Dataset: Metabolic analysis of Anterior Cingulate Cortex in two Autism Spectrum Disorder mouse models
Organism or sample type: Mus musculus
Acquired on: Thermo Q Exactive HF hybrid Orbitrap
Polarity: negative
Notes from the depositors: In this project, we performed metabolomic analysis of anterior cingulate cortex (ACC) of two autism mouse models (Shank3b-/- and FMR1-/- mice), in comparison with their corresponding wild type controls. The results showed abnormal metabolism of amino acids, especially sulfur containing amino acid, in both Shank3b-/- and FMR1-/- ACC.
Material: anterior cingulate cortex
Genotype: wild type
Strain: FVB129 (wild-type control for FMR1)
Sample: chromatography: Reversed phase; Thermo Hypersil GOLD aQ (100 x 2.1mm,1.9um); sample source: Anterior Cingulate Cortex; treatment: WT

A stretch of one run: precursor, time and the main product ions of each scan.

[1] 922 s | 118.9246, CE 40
99.926[1.6]
101.924[3.4]
101.931[1.0]
118.925[100.0]

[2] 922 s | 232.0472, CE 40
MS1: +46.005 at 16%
59.014[38.5]
142.926[10.4]
143.925[14.7]
208.930[10.9]
232.047[100.0]

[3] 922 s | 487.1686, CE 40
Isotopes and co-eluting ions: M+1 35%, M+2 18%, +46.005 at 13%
57.904[13.0]
242.946[20.3]
284.937[16.5]
423.118[14.3]
423.502[12.1]
455.144[31.1]
487.168[100.0]

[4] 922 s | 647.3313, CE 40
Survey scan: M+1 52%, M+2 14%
78.959[28.9]
119.874[26.4]
221.057[26.8]
302.302[78.2]
602.320[27.8]
623.878[31.3]
647.329[100.0]

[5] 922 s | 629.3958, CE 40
96.961[50.3]
98.111[9.0]
134.028[9.5]
175.064[10.0]
302.273[18.7]
302.315[19.8]
383.158[17.0]
385.158[11.3]
629.392[100.0]

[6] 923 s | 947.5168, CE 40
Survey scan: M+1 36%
78.959[100.0]
80.974[29.8]
153.966[32.5]
241.009[34.0]
254.798[28.9]
268.247[30.2]
445.379[32.3]
947.504[70.8]

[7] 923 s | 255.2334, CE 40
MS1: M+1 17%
116.929[0.8]
255.234[100.0]

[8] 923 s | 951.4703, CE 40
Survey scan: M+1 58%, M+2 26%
78.959[100.0]
152.997[32.0]
283.264[68.7]
302.287[28.5]
379.793[13.9]
552.468[15.8]
816.833[15.1]
951.467[64.1]

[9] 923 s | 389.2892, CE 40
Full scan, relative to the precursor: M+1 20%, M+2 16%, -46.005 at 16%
87.054[43.6]
88.098[45.5]
105.017[80.9]
145.030[99.0]
172.951[50.0]
175.153[50.1]
195.196[39.7]
252.917[45.9]
283.265[100.0]
302.299[99.0]
357.428[41.6]

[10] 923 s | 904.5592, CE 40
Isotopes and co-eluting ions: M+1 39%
64.955[20.4]
78.959[55.1]
106.942[22.2]
255.235[47.5]
302.292[100.0]
310.186[21.4]
505.716[24.5]

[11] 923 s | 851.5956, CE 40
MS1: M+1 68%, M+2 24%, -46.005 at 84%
78.959[20.9]
87.976[22.0]
121.024[21.2]
302.303[100.0]
318.094[26.9]
363.148[38.8]
437.168[24.3]
496.230[24.0]
499.989[24.9]
607.368[96.9]
851.589[32.4]

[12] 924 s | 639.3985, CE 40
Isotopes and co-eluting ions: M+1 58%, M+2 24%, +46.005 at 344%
224.971[5.3]
302.273[4.8]
302.313[6.0]
363.150[29.6]
379.142[4.6]
381.161[3.3]
395.175[100.0]
395.234[3.7]
639.400[26.7]
